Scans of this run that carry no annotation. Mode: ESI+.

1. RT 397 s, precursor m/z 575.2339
[207.0657] 100
[369.1169] 12
[208.0729] 11
[207.1374] 8
[175.0428] 7
[541.3680] 6
[369.1842] 5

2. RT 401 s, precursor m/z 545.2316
[177.0551] 100
[207.1369] 21
[339.1042] 10
[178.0632] 9
[207.0770] 8
[220.1170] 6
[208.1477] 6
[135.1100] 5
[321.1536] 5
[178.0933] 4

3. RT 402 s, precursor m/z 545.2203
[177.0556] 100
[207.1341] 18
[178.0560] 16
[339.1127] 10
[145.0249] 6
[139.1339] 6
[179.0437] 6
[220.1349] 5
[331.1835] 4
[63.0202] 4
[207.0765] 4
[189.1526] 4
[141.1288] 4

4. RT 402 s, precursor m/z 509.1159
[347.0775] 100
[348.0803] 16
[85.0269] 10
[145.0486] 3
[127.0382] 3
[97.0282] 3
[349.0872] 2

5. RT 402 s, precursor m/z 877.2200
[207.0652] 100
[347.0720] 39
[715.1957] 33
[369.1180] 21
[716.1796] 14
[208.0711] 13
[716.2385] 8
[151.1011] 5
[348.0782] 5
[717.2142] 5

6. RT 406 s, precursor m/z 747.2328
[427.1060] 100
[729.2371] 76
[445.1195] 39
[711.2293] 36
[730.2373] 32
[712.2210] 29
[657.2050] 27
[409.1040] 24
[428.1056] 24
[693.2267] 23
[730.3412] 20
[675.2111] 16
[713.2178] 15
[729.4026] 15
[410.0869] 14
[663.1970] 13
[731.2485] 12
[711.3655] 11

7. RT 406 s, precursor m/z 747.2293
[427.1011] 100
[729.2329] 72
[445.1138] 34
[730.2417] 33
[693.2119] 31
[428.1045] 27
[711.2466] 26
[409.0938] 22
[639.2061] 14
[694.2330] 13
[712.2118] 12
[731.2366] 10
[657.1479] 10
[675.1943] 9
[657.1972] 9
[591.1884] 9
[325.0746] 8
[711.4045] 8

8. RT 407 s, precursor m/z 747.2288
[427.1072] 100
[729.2295] 72
[711.2195] 49
[428.1094] 40
[409.0898] 31
[693.2106] 28
[730.2380] 28
[445.1150] 25
[712.2229] 18
[639.1924] 16
[675.2238] 15
[446.1046] 15
[355.0788] 13
[657.2621] 12
[657.1946] 12
[664.2352] 11
[446.1533] 10
[609.1873] 9

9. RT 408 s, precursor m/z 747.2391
[747.2493] 100
[427.1009] 53
[729.2396] 46
[730.2413] 31
[711.2236] 29
[428.1135] 25
[712.2264] 19
[445.1101] 19
[657.2222] 16
[409.0922] 15
[694.2114] 14
[693.1945] 14
[675.2098] 10
[658.1932] 10
[379.0786] 7
[446.1158] 7
[409.1400] 7
[609.2299] 6

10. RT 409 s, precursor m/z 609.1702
[301.0718] 100
[315.0850] 47
[463.1279] 46
[464.1268] 17
[85.0272] 13
[463.2632] 12
[316.0854] 11
[302.0723] 10
[465.1096] 8
[303.1356] 7
[129.0542] 7
[167.0835] 6
[430.1350] 6
[303.0763] 5
[463.4188] 5

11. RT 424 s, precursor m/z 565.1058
[317.0639] 100
[318.0663] 24
[127.0388] 18
[145.0485] 15
[207.0681] 11
[85.0275] 8
[116.0411] 6
[209.1562] 6
[69.0313] 5
[99.0396] 5
[105.0204] 5

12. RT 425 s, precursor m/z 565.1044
[317.0672] 100
[318.0704] 26
[127.0394] 21
[85.0304] 11
[145.0468] 11
[159.0342] 10
[318.1185] 9
[207.0636] 8
[97.0305] 8
[213.0518] 7
[177.0633] 7
[231.0438] 7
[195.0533] 5
[107.0574] 5
[109.0301] 5
[368.0925] 5
[223.1620] 4

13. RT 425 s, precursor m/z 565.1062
[317.0667] 100
[127.0373] 20
[318.0660] 15
[145.0548] 9
[207.0645] 9
[109.0293] 7
[105.0157] 6
[127.0662] 6
[159.0262] 5
[231.0433] 5
[85.0274] 5
[110.0338] 4
[208.0809] 4
[263.1158] 4
[81.0381] 3

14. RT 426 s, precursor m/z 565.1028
[317.0658] 100
[127.0416] 20
[318.0675] 20
[105.0197] 9
[85.0304] 8
[145.0497] 7
[99.0427] 7
[159.0341] 7
[160.0188] 7
[207.0653] 5
[145.0775] 5
[81.0381] 4
[87.0067] 4
[231.0510] 4
[93.0761] 3
[177.0787] 3
[149.0945] 3

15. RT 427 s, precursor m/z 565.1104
[317.0659] 100
[318.0692] 14
[127.0393] 14
[145.0466] 8
[231.0492] 6
[85.0281] 5
[159.0262] 5
[109.0279] 5
[147.0298] 4
[319.0667] 4
[207.0637] 4
[105.0199] 3
[81.0320] 3
[97.0257] 3
[316.0580] 3
[86.0283] 2

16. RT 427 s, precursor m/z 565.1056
[317.0663] 100
[85.0285] 13
[127.0387] 13
[318.0678] 12
[109.0278] 9
[145.0558] 6
[207.0598] 5
[231.0546] 3
[151.0504] 3
[159.0338] 3
[232.8829] 3
[359.0650] 3
[208.0692] 2
[319.1651] 2
[97.0319] 2
[81.0334] 2

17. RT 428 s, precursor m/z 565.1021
[317.0675] 100
[318.0743] 23
[127.0399] 14
[159.0288] 13
[85.0284] 8
[145.0486] 8
[109.0341] 8
[177.0506] 5
[105.0185] 5
[97.0273] 4
[213.0419] 4
[207.0643] 4
[231.0490] 3
[86.0286] 3
[149.0964] 3
[271.0996] 3
[231.0844] 3
[128.0437] 3

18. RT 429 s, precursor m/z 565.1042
[317.0674] 100
[318.0723] 22
[127.0397] 18
[159.0279] 11
[145.0497] 9
[105.0190] 7
[207.0645] 7
[109.0300] 7
[85.0313] 6
[99.0432] 6
[97.0262] 4
[87.0056] 4
[129.0191] 4
[231.0478] 4
[177.0546] 3
[317.2109] 3
[198.1144] 3
[319.0718] 3

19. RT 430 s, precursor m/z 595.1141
[347.0748] 100
[348.0895] 18
[207.0690] 14
[127.0387] 14
[109.0250] 9
[145.0551] 8
[85.0314] 6
[349.0863] 5
[235.0774] 4
[301.1856] 4
[332.7783] 4
[127.0652] 4
[159.0285] 4
[219.2299] 4
[584.1673] 4
[339.1235] 4
[587.8533] 4
[209.0606] 3

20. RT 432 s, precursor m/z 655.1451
[287.0529] 100
[207.0660] 28
[288.0613] 18
[169.1149] 5
[347.0768] 5
[369.1149] 5
[369.1588] 5
[370.2248] 4

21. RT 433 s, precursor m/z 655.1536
[287.0561] 100
[207.0661] 29
[288.0608] 11
[177.0551] 7
[383.1284] 5
[167.0947] 5
[159.0553] 5
[175.0442] 4
[369.1078] 4
[351.1048] 4

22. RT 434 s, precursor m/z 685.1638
[317.0627] 100
[207.0625] 33
[318.0614] 20
[373.1490] 8
[318.1093] 7
[177.0555] 7
[208.0699] 5
[666.1843] 5
[311.1534] 4
[369.1338] 4

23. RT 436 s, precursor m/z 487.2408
[149.0955] 100
[311.1529] 58
[167.1027] 23
[293.1383] 15
[141.0969] 12
[81.0703] 10
[150.1010] 9
[121.1021] 8
[159.1022] 8
[111.0404] 6
[478.6726] 6
[409.1238] 6
[167.1563] 5
[109.0322] 5
[312.1579] 5
[99.0399] 5
[207.0643] 5

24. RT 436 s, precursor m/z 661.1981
[317.0647] 100
[183.1005] 72
[165.0906] 58
[81.0692] 57
[75.0441] 43
[345.1565] 32
[318.0707] 18
[309.1321] 13
[327.1561] 12
[137.0967] 11
[169.0513] 7
[661.2053] 7
[109.0973] 6
[119.0826] 6
[355.2428] 6
[79.0513] 5
[166.1008] 5
[347.1497] 5

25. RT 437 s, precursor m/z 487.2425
[149.0954] 100
[311.1491] 32
[167.1079] 30
[293.1362] 13
[141.0921] 10
[312.1534] 8
[150.0988] 8
[94.0708] 5
[151.0946] 4
[311.2947] 4
[168.1079] 4
[150.1460] 3
[121.1222] 3
[97.0235] 3
[159.1013] 3

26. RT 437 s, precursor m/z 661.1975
[317.0669] 100
[81.0697] 61
[183.1023] 56
[165.0904] 53
[345.1587] 43
[75.0441] 32
[318.0667] 20
[327.1495] 16
[137.0957] 13
[309.1328] 12
[346.1500] 12
[107.0518] 8
[109.0996] 7
[184.1043] 6
[319.0655] 5
[155.1145] 5
[79.0559] 5
[97.0269] 5

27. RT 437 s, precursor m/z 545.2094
[207.0651] 100
[369.1190] 19
[208.0686] 16
[351.1176] 5
[370.1236] 4
[175.0403] 4
[127.0434] 3
[225.0741] 2
[141.0972] 2

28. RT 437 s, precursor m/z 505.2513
[149.0955] 100
[311.1481] 56
[167.1064] 34
[329.1592] 16
[150.0994] 12
[141.0984] 11
[121.1008] 11
[159.1038] 11
[81.0714] 10
[293.1371] 9
[345.1060] 8
[312.1499] 6
[145.0509] 6
[293.1808] 5
[139.1071] 5
[127.0410] 5
[177.1104] 4
[111.0409] 4

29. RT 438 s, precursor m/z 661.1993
[317.0655] 100
[183.1038] 45
[165.0922] 43
[81.0694] 41
[345.1558] 37
[75.0442] 33
[318.0679] 19
[327.1420] 18
[346.1536] 12
[309.1300] 10
[155.1068] 7
[107.0495] 7
[137.0983] 6
[184.1040] 6
[166.0972] 5
[79.0553] 4
[319.0711] 4
[127.0405] 4

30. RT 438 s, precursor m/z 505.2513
[149.0972] 100
[311.1482] 56
[167.1056] 50
[150.0994] 13
[312.1549] 13
[141.0878] 10
[81.0692] 9
[293.1367] 9
[345.0918] 7
[177.0624] 6
[329.1542] 6
[294.1506] 5
[121.1015] 4
[154.1133] 4
[159.0984] 4
[139.1178] 4
[85.0293] 4

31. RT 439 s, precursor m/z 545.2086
[207.0660] 100
[369.1114] 21
[208.0694] 12
[351.1032] 7
[370.1150] 5
[175.0390] 4
[141.0866] 3
[95.0977] 3
[209.0792] 2
[225.0752] 2

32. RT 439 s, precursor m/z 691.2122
[347.0769] 100
[81.0713] 33
[183.1042] 28
[165.0906] 26
[75.0426] 22
[348.0824] 18
[327.1384] 12
[345.1535] 10
[310.1496] 9
[309.1565] 8
[137.0954] 6
[119.0866] 6
[327.2167] 5
[166.1000] 5
[328.1520] 5
[225.0673] 5
[346.1535] 5
[691.2082] 4

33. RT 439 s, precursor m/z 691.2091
[347.0763] 100
[183.1032] 31
[81.0704] 30
[345.1536] 26
[165.0933] 23
[75.0433] 22
[327.1460] 18
[348.0870] 15
[346.1574] 8
[166.0909] 6
[137.0985] 5
[127.0349] 4
[109.1046] 4
[107.0489] 3
[309.1397] 3
[155.1059] 3
[184.1043] 3
[207.0611] 3

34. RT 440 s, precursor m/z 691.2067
[347.0757] 100
[183.1012] 34
[165.0921] 26
[81.0697] 24
[345.1563] 16
[348.0768] 14
[75.0435] 13
[327.1469] 12
[137.0965] 7
[309.1354] 4
[107.0485] 4
[346.1651] 4
[184.1056] 3
[82.0727] 3
[155.1078] 3
[109.1018] 2
[79.0546] 2
[145.0503] 2

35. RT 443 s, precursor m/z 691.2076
[347.0765] 100
[81.0697] 33
[183.1022] 33
[165.0930] 29
[345.1530] 23
[75.0442] 18
[348.0802] 17
[327.1440] 12
[137.0956] 8
[309.1335] 6
[107.0492] 5
[79.0539] 4
[346.1576] 4
[155.1075] 4
[166.0969] 4
[184.1075] 3
[109.1008] 2
[349.0903] 2

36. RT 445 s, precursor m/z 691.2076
[347.0762] 100
[183.1021] 38
[81.0695] 30
[345.1550] 24
[165.0930] 24
[75.0429] 19
[348.0810] 15
[327.1442] 12
[309.1326] 6
[346.1571] 5
[137.0972] 4
[184.1044] 4
[166.0953] 4
[155.1074] 3
[183.1745] 3
[109.1015] 2
[349.0810] 2
[107.0514] 2

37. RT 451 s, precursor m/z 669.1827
[361.0927] 100
[362.1007] 29
[523.1412] 13
[85.0275] 8
[299.2465] 5
[129.0532] 4
[353.1628] 4
[559.6813] 4

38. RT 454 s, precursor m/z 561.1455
[207.0673] 100
[208.0684] 11
[175.0427] 11
[163.0394] 9
[368.0876] 5
[165.0554] 4
[177.0533] 4

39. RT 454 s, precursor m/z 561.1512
[207.0648] 100
[208.0703] 12
[175.0385] 11
[163.0401] 6
[177.0512] 4
[367.0760] 4
[369.1169] 3
[146.0387] 3

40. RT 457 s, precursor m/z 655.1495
[317.0666] 100
[177.0551] 19
[207.0629] 14
[318.0684] 13
[339.0972] 12
[207.0954] 7
[341.1519] 4

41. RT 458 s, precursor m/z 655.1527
[317.0696] 100
[177.0611] 21
[207.0681] 13
[318.0686] 12
[339.1271] 7
[175.0413] 7
[369.1202] 6
[180.1149] 5
[125.0521] 5
[339.1917] 5
[450.3783] 5

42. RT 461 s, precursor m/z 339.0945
[177.0558] 100
[145.0296] 39
[178.0590] 24
[85.0293] 14
[195.0702] 9
[95.0876] 8
[97.0281] 8
[146.1008] 7
[109.0273] 6
[146.0355] 6
[121.1024] 6
[67.0571] 5
[151.1197] 5
[269.1595] 5
[130.0860] 5

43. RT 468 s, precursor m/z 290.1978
[147.1046] 100
[148.1116] 31
[146.0988] 25
[132.0800] 16
[119.0859] 8
[147.1710] 6
[173.1167] 6
[133.0964] 6

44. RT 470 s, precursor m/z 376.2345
[233.1421] 100
[290.2017] 83
[234.1558] 55
[263.1851] 51

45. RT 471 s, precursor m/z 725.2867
[207.0679] 100
[321.0951] 94
[167.0368] 73
[339.1091] 43
[97.0297] 30
[207.1368] 25
[303.0789] 14
[275.0882] 12
[322.1028] 11
[208.0748] 11
[340.1196] 9
[189.1241] 8
[208.1475] 8
[369.1088] 7
[177.0521] 7
[225.1446] 7
[155.0682] 7
[168.0380] 6

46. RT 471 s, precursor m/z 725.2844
[207.0672] 100
[321.0970] 96
[167.0345] 81
[339.1052] 46
[97.0305] 24
[275.0942] 19
[207.1388] 15
[322.0952] 15
[168.0351] 14
[208.0702] 11
[303.0939] 10
[155.0723] 6
[369.1100] 5
[341.1378] 5
[323.1765] 5
[465.5618] 5
[121.0586] 4
[163.1078] 4

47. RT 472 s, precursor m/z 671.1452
[163.0395] 100
[347.0797] 35
[164.0439] 18
[177.0531] 15
[348.0752] 14
[307.0928] 10
[181.0508] 7
[207.0673] 7
[333.0571] 7
[145.0297] 5
[325.1093] 5
[339.1085] 5
[307.1837] 5
[326.0943] 4
[107.0457] 4
[368.0805] 4
[178.0578] 4
[208.0564] 3

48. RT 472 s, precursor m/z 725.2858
[321.0958] 100
[207.0663] 98
[167.0334] 91
[339.1078] 42
[97.0284] 41
[207.1445] 19
[322.1105] 17
[208.0683] 12
[275.0904] 12
[303.0944] 9
[168.0367] 9
[369.1241] 7
[225.1510] 7
[189.1291] 6
[501.1575] 5
[223.0646] 5
[276.0894] 5
[155.0661] 5

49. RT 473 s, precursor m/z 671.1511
[163.0400] 100
[347.0787] 34
[177.0548] 13
[325.0857] 11
[307.0833] 10
[348.0758] 8
[164.0437] 7
[348.1259] 4
[207.0595] 4
[339.1141] 3
[147.0759] 3
[165.0423] 3
[146.0428] 2
[369.1249] 2
[89.0354] 2
[331.0860] 2
[182.0574] 2
[344.0791] 2

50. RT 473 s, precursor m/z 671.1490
[163.0387] 100
[347.0760] 44
[325.0976] 24
[177.0545] 23
[307.0807] 13
[164.0455] 10
[207.0660] 8
[348.1215] 6
[339.1080] 4
[85.0383] 4
[117.0283] 4
[455.0272] 4
[308.0789] 4
[145.0316] 3
[181.1120] 3
[331.1054] 3

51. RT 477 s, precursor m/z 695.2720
[177.0540] 100
[291.0861] 97
[167.0335] 80
[309.0949] 36
[97.0276] 32
[207.1361] 30
[292.0835] 22
[168.0354] 13
[245.0782] 12
[310.1057] 11
[178.0565] 8
[273.0743] 7
[273.1172] 7
[169.0345] 7
[149.0266] 6
[187.0759] 6
[347.0597] 5

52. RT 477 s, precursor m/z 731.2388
[427.1024] 100
[713.2424] 51
[695.2308] 49
[714.2413] 27
[677.2211] 24
[659.2252] 18
[409.0902] 17
[445.1194] 16
[696.2440] 16
[428.1054] 15
[410.0862] 12
[641.2052] 12
[207.0675] 12
[648.2170] 10
[660.2075] 10
[678.2449] 10
[623.1967] 9
[149.0989] 8

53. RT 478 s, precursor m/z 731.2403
[427.1024] 100
[713.2459] 52
[695.2293] 31
[409.0934] 28
[428.1056] 25
[659.2103] 24
[445.1102] 23
[714.2429] 23
[677.2218] 21
[696.2338] 19
[149.0969] 13
[678.2266] 11
[623.2192] 10
[575.1815] 9
[629.2026] 8
[207.0656] 8
[355.0768] 8
[379.0795] 8

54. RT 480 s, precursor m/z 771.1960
[207.0668] 100
[427.1032] 86
[445.1269] 26
[428.1014] 24
[753.1996] 21
[409.0869] 19
[735.1995] 19
[754.2006] 13
[511.1227] 12
[547.1587] 10
[681.1735] 10
[717.1896] 10
[688.1727] 9
[208.0680] 9
[683.1921] 7
[633.1655] 7
[718.1577] 7
[682.2303] 6

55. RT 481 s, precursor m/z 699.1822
[331.0817] 100
[207.0638] 26
[332.0849] 16
[331.1863] 7
[493.1236] 3
[208.0683] 3
[386.2702] 3
[332.1593] 3

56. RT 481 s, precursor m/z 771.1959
[207.0679] 100
[427.1051] 88
[753.2043] 28
[445.1146] 21
[735.1904] 19
[409.0949] 19
[428.1038] 16
[717.1827] 13
[754.2026] 13
[681.1707] 13
[511.1212] 12
[736.2035] 10
[208.0746] 7
[547.1573] 6
[682.1859] 6
[529.1285] 5
[736.2829] 5
[633.1590] 5

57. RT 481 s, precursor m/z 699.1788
[331.0814] 100
[207.0641] 27
[332.0859] 17
[369.1187] 5
[333.0873] 4
[208.0665] 4
[316.1159] 2
[493.1381] 2
[300.2184] 2

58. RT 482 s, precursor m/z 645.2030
[317.0656] 100
[318.0840] 17
[319.0663] 11
[627.2253] 8
[167.1060] 5
[149.0937] 5
[159.1381] 4
[628.2030] 4
[176.0434] 3
[189.0953] 3

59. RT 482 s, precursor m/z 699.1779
[331.0811] 100
[207.0663] 23
[332.0865] 15
[208.0674] 5
[369.1198] 3
[177.0484] 2

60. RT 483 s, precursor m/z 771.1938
[207.0665] 100
[427.1027] 71
[753.2010] 26
[735.1889] 17
[445.1108] 16
[428.1062] 16
[409.0939] 13
[717.1837] 11
[208.0733] 11
[736.1937] 10
[754.1910] 10
[687.1671] 9
[511.1295] 8
[718.1789] 7
[547.1446] 6
[735.2731] 6
[379.0810] 6
[681.1868] 5

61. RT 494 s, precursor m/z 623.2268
[207.0648] 100
[208.0712] 14
[383.0989] 11
[149.0970] 10
[399.1718] 9
[325.1374] 6
[293.0773] 4
[327.1892] 4
[326.1381] 3
[223.1356] 3
[327.1181] 3
[281.1006] 3
[175.0367] 3
[457.1414] 3
[385.0959] 3
[119.0463] 3
[209.0706] 3
[381.7791] 3

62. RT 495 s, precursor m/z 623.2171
[207.0669] 100
[383.0963] 17
[208.0688] 16
[149.0951] 12
[325.1297] 7
[399.1811] 5
[384.0936] 4
[175.0375] 3
[384.1474] 3
[147.0403] 3
[400.1517] 2
[282.2226] 2
[281.1020] 2
[143.0956] 2
[294.0673] 2

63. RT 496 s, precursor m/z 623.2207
[207.0651] 100
[208.0682] 14
[149.0968] 14
[383.0959] 11
[399.1689] 8
[325.1283] 7
[175.0397] 3
[293.0633] 3
[150.0966] 2
[207.1484] 2
[241.1413] 2
[400.1839] 2
[605.2280] 2

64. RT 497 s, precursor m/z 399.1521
[149.0966] 100
[113.0231] 18
[150.0949] 16
[121.1003] 12
[71.0125] 10
[223.1291] 9
[85.0282] 9
[93.0722] 8
[107.0542] 8
[167.1046] 7
[131.0372] 7
[73.0306] 7
[137.0515] 6
[223.1770] 6
[224.1455] 6
[159.0267] 6
[93.0327] 6
[211.0825] 5

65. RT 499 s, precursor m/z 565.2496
[149.0968] 100
[223.1340] 59
[325.1285] 42
[399.1672] 18
[150.0972] 14
[371.2148] 10
[326.1282] 9
[224.1370] 7
[121.1003] 7
[400.1590] 6
[241.1478] 6
[207.0636] 4
[93.0717] 4
[167.1073] 4
[225.1427] 3
[420.6797] 3
[326.1837] 2
[389.2263] 2

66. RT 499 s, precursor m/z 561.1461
[207.0655] 100
[193.0498] 95
[194.0538] 13
[175.0398] 11
[369.1169] 11
[208.0690] 10
[351.1126] 6
[187.1433] 5
[149.0922] 4

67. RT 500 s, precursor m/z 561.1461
[207.0658] 100
[193.0508] 100
[208.0615] 19
[149.0962] 8
[194.0533] 8
[369.1218] 6
[207.1504] 5
[175.0385] 4
[208.0985] 4
[482.1779] 4

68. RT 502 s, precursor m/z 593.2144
[177.0564] 100
[207.0653] 25
[149.0977] 17
[178.0573] 16
[353.0798] 14
[208.0695] 10
[223.1324] 8
[399.1704] 7
[325.1241] 7
[369.1159] 6
[251.0845] 6
[175.0383] 5
[145.0308] 5
[325.1807] 4
[150.0956] 4
[224.0382] 4
[354.0911] 4
[335.0874] 4

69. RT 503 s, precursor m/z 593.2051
[177.0542] 100
[207.0639] 27
[149.0976] 15
[353.0906] 10
[223.1330] 8
[399.1712] 7
[354.0827] 6
[138.0797] 6
[178.0551] 5
[325.1241] 5
[105.0716] 4
[265.0518] 4
[191.1289] 4
[339.1168] 4
[400.1839] 4
[467.2415] 3
[400.2436] 3

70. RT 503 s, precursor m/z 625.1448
[177.0562] 100
[287.0587] 19
[207.0641] 14
[178.0592] 12
[339.1079] 12
[325.1728] 5
[147.0740] 5
[147.0380] 4
[299.1766] 4
[208.0775] 4
[147.1090] 3
[281.1745] 3

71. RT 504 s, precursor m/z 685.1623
[207.0664] 100
[317.0630] 17
[208.0703] 15
[369.1186] 14
[351.1060] 6
[175.0438] 6
[370.1243] 3
[91.0545] 3
[318.0941] 2
[175.1331] 2

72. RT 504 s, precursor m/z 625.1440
[177.0550] 100
[207.0659] 16
[147.0438] 14
[287.0688] 13
[178.0629] 9
[339.1052] 9
[321.0923] 6
[208.0721] 6
[317.0561] 4
[180.0476] 4
[340.1125] 3
[196.0654] 3

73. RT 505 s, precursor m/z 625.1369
[177.0567] 100
[147.0445] 52
[287.0565] 20
[317.0678] 13
[178.0580] 12
[339.1078] 12
[207.0669] 12
[318.0727] 11
[321.0927] 10
[291.0960] 9
[309.0971] 7
[148.0489] 7
[165.0606] 6
[109.0292] 5

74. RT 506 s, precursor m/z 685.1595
[207.0665] 100
[317.0671] 15
[369.1185] 13
[208.0703] 11
[351.1058] 6
[175.0398] 4
[370.1210] 3
[318.0683] 2
[119.0458] 2

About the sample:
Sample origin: Eremophila margarethae
Acquired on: micrOTOF-Q II
Material: leaf extract
Setting: eremean
Phylogenetic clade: h10
Data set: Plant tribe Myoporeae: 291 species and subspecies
